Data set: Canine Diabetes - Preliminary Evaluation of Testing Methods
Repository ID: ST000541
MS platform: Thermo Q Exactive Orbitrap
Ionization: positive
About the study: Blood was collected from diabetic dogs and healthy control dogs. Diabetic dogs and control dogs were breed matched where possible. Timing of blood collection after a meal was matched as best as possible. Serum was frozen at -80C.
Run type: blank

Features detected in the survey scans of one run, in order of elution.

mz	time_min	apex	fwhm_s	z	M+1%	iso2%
220.5958	14.71	1.1e5	2	2	33	-
855.2026	14.71	8.1e4	13	-	-	-
200.0828	14.71	7.8e4	1	-	-	-
283.2623	14.72	1.2e5	4	1	15	-
89.0081	14.72	5.6e5	2	-	-	-
91.0055	14.73	1.4e5	8	-	-	-
380.3359	14.73	4.3e5	3	1	24	-
228.2315	14.73	3.3e5	3	1	16	-
385.2913	14.73	2.7e5	3	1	22	-
363.3094	14.73	1.7e5	2	1	26	-
111.1424	14.73	1.1e5	6	-	-	-
102.0658	14.73	1.0e5	2	-	-	-
91.0084	14.74	3.6e5	9	-	-	-
257.3024	14.75	7.3e4	7	-	-	-
256.2991	14.76	3.9e5	9	-	-	-
852.2490	14.76	1.5e5	17	-	-	-
443.3333	14.76	4.8e5	4	1	23	-
110.9901	14.76	3.2e5	12	-	-	-
284.9100	14.76	3.1e5	206	-	-	-
421.3512	14.76	1.7e5	5	1	26	-
114.5177	14.77	9.3e4	3	-	-	-
71.0604	14.77	8.1e4	13	-	-	-
334.3024	14.77	7.3e4	4	-	-	-
570.4563	14.77	7.1e4	6	-	-	-
113.0704	14.77	1.5e5	1	-	-	-
850.2500	14.77	1.8e5	24	-	-	-
114.5178	14.78	9.7e4	1	-	-	-
70.9910	14.78	1.9e5	8	-	-	-
89.0081	14.79	5.0e5	1	-	-	-
853.2468	14.79	7.2e4	12	-	-	-
85.0759	14.79	2.9e5	1	-	-	-
336.3096	14.80	5.2e5	3	1	22	-
89.0080	14.80	5.2e5	1	-	-	-
94.0450	14.80	2.3e5	10	-	-	-
341.2652	14.81	5.2e5	2	1	18	-
286.3095	14.81	3.6e5	4	1	21	-
92.5031	14.81	3.0e5	5	-	-	-
319.2831	14.81	2.7e5	3	1	20	-
297.0815	14.81	2.2e5	3	1	26	16
98.9608	14.81	7.3e4	2	-	-	-
149.0446	14.81	1.5e5	3	-	-	-
223.0625	14.82	3.5e5	2	1	20	12
190.0708	14.82	3.4e5	2	-	-	-
371.1001	14.82	2.0e5	3	1	40	25
114.5178	14.82	8.7e4	4	-	-	-
167.0549	14.82	1.2e5	2	-	-	-
101.0115	14.82	6.8e4	3	-	-	-
378.3286	14.83	1.1e5	4	-	-	-
90.0084	14.83	8.0e4	2	-	-	-
89.0081	14.83	5.3e5	2	-	-	-
110.8969	14.84	9.0e4	2	-	-	-
399.3068	14.84	5.8e5	6	1	24	-
377.3249	14.84	3.9e5	6	-	-	-
91.0084	14.84	3.1e5	4	-	-	-
112.0500	14.84	1.2e5	8	-	-	-
111.1422	14.84	1.1e5	3	-	-	-
526.4302	14.85	1.2e5	6	-	-	-
114.5177	14.85	7.2e4	2	-	-	-
851.2507	14.86	1.4e5	21	-	-	-
84.0575	14.86	1.2e5	74	-	-	-
311.2545	14.86	1.6e5	7	-	-	-
289.2727	14.86	1.0e5	7	-	-	-
111.0536	14.87	2.0e5	2	-	-	-
70.9909	14.88	1.7e5	4	-	-	-
111.0912	14.88	9.9e4	29	-	-	-
108.0807	14.88	8.4e4	1	-	-	-
113.0704	14.89	1.5e5	1	-	-	-
84.0574	14.89	1.6e5	1	-	-	-
71.0851	14.90	2.3e5	2	-	-	-
83.0815	14.90	8.1e4	1	-	-	-
92.0040	14.90	7.4e4	1	-	-	-
91.0083	14.90	3.3e5	1	-	-	-
106.0455	14.90	8.2e4	3	-	-	-
131.4924	14.90	7.5e4	15	-	-	-
138.1023	14.90	7.0e4	19	-	-	-
108.5176	14.90	2.3e5	16	-	-	-
114.5178	14.90	1.1e5	2	-	-	-
231.6575	14.90	7.2e4	1	-	-	-
84.0574	14.91	2.5e5	2	-	-	-
184.4845	14.91	7.8e4	1	-	-	-
304.2981	14.91	2.7e5	2	-	-	-
92.0063	14.91	1.4e5	8	-	-	-
313.2727	14.91	7.4e4	9	-	-	-
275.2571	14.91	2.1e5	3	-	-	-
253.2148	14.91	8.9e4	2	-	-	-
90.5258	14.91	5.2e5	5	-	-	-
297.2407	14.91	2.8e5	3	-	-	-
85.1008	14.92	1.4e5	2	-	-	-
102.0659	14.92	1.3e5	7	-	-	-
71.0827	14.92	9.3e4	2	-	-	-
98.9609	14.92	9.2e4	1	-	-	-
97.0760	14.92	4.1e5	272	-	-	-
574.5752	14.92	2.1e5	3	1	38	-
111.5408	14.92	1.1e5	1	-	-	-
113.0705	14.92	9.0e4	1	-	-	-
71.0854	14.93	3.9e5	4	-	-	-
618.6014	14.93	1.1e5	1	-	-	-
130.0346	14.93	9.5e4	2	-	-	-
333.2983	14.93	4.1e5	7	1	25	-
231.6574	14.93	8.7e4	1	-	-	-
153.0444	14.93	7.4e4	4	-	-	-
353.2179	14.93	7.2e4	1	-	-	-
85.1008	14.93	1.1e5	1	-	-	-
161.9804	14.93	9.0e4	1	-	-	-
196.9938	14.93	8.0e4	3	-	-	-
79.9965	14.93	6.9e4	2	-	-	-
84.0574	14.94	2.9e5	1	-	-	-
242.6789	14.94	2.7e5	2	-	-	-
241.8835	14.94	1.9e5	2	-	-	-
151.0964	14.94	1.2e5	17	-	-	-
112.0505	14.94	1.1e5	2	-	-	-
114.5179	14.94	9.9e4	1	-	-	-
212.1173	14.94	7.8e4	3	-	-	-
98.5151	14.94	7.7e4	2	-	-	-
237.0193	14.95	6.9e4	7	-	-	-
91.0083	14.95	3.3e5	4	-	-	-
121.0231	14.95	4.0e5	5	-	-	-
83.0402	14.95	1.5e5	4	-	-	-
134.0709	14.95	8.1e4	1	-	-	-
299.2563	14.96	2.6e5	3	-	-	-
339.2882	14.96	1.2e5	42	-	-	-
120.5271	14.96	9.7e4	4	-	-	-
122.0219	14.96	6.8e4	1	-	-	-
83.0802	14.96	1.3e5	6	-	-	-
119.0894	14.96	8.9e4	3	-	-	-
83.0813	14.97	1.1e5	4	-	-	-
88.5089	14.97	9.3e4	5	-	-	-
184.4847	14.97	7.8e4	1	-	-	-
114.5180	14.98	9.1e4	4	-	-	-
90.0079	14.98	7.0e4	1	-	-	-
92.5031	14.98	2.8e5	1	-	-	-
99.0136	14.99	1.2e5	3	-	-	-
92.0049	14.99	7.4e4	1	-	-	-
224.9887	14.99	6.9e4	4	-	-	-
239.2006	14.99	6.7e4	4	-	-	-
84.0574	14.99	1.8e5	1	-	-	-
101.0114	14.99	7.2e4	2	-	-	-
102.0549	14.99	6.7e4	1	-	-	-
85.0760	14.99	2.7e5	1	-	-	-
81.0447	14.99	1.5e5	4	-	-	-
113.0705	14.99	1.4e5	1	-	-	-
89.0081	15.00	5.4e5	2	-	-	-
84.0575	15.00	1.7e5	2	-	-	-
93.5030	15.00	1.0e5	1	-	-	-
78.9988	15.00	9.5e4	5	-	-	-
81.5204	15.00	4.7e5	1	-	-	-
241.2151	15.00	1.1e5	7	-	-	-
443.3334	15.00	1.1e5	6	1	21	-
92.5031	15.01	2.9e5	3	-	-	-
438.3775	15.01	2.1e5	7	-	-	-
90.5258	15.01	4.8e5	37	-	-	-
70.9909	15.01	1.6e5	2	-	-	-
111.0532	15.01	1.9e5	1	-	-	-
112.0509	15.01	8.1e4	2	-	-	-
193.5039	15.02	7.8e4	3	-	-	-
113.0704	15.02	1.4e5	1	-	-	-
153.9930	15.02	7.0e4	13	-	-	-
89.0081	15.02	5.1e5	2	-	-	-
85.0760	15.02	1.6e5	1	-	-	-
114.5179	15.02	8.4e4	2	-	-	-
195.1011	15.02	7.8e4	11	-	-	-
110.9888	15.03	3.0e5	16	-	-	-
92.0062	15.03	1.1e5	5	-	-	-
83.0404	15.03	8.7e4	3	-	-	-
196.4934	15.03	7.8e4	6	-	-	-
81.5204	15.03	4.4e5	2	-	-	-
77.9986	15.03	7.8e4	5	-	-	-
199.1687	15.03	5.7e5	3	1	13	-
91.0083	15.03	3.5e5	4	-	-	-
111.1164	15.03	2.2e5	2	-	-	-
311.2544	15.03	2.2e5	6	-	-	-
115.0752	15.03	9.0e4	13	-	-	-
306.2995	15.03	8.9e4	4	-	-	-
107.0701	15.03	8.7e4	4	-	-	-
129.1273	15.03	8.4e4	2	-	-	-
425.2138	15.04	1.3e5	2	-	-	-
104.0300	15.04	1.0e5	22	-	-	-
111.9864	15.04	1.2e5	25	-	-	-
113.0704	15.04	1.2e5	1	-	-	-
103.0863	15.04	7.9e4	1	-	-	-
403.2315	15.05	1.9e5	2	1	30	-
289.2728	15.05	1.6e5	6	-	-	-
102.0658	15.05	1.0e5	5	-	-	-
91.0083	15.05	3.2e5	2	-	-	-
85.0759	15.06	3.4e5	1	-	-	-
301.2159	15.06	9.5e4	2	-	-	-
84.0575	15.06	1.3e5	3	-	-	-
92.5031	15.07	2.9e5	2	-	-	-
111.0539	15.07	1.7e5	2	-	-	-
207.5008	15.07	7.2e4	3	-	-	-
81.5204	15.07	3.9e5	2	-	-	-
89.0081	15.07	4.2e5	2	-	-	-
299.2570	15.08	1.8e5	3	-	-	-
92.0063	15.08	1.1e5	3	-	-	-
377.3247	15.08	1.1e5	6	-	-	-
395.3551	15.08	8.2e4	4	-	-	-
81.5204	15.08	4.3e5	1	-	-	-
283.2622	15.08	9.0e4	7	-	-	-
114.5178	15.09	9.7e4	3	-	-	-
89.0081	15.09	5.2e5	1	-	-	-
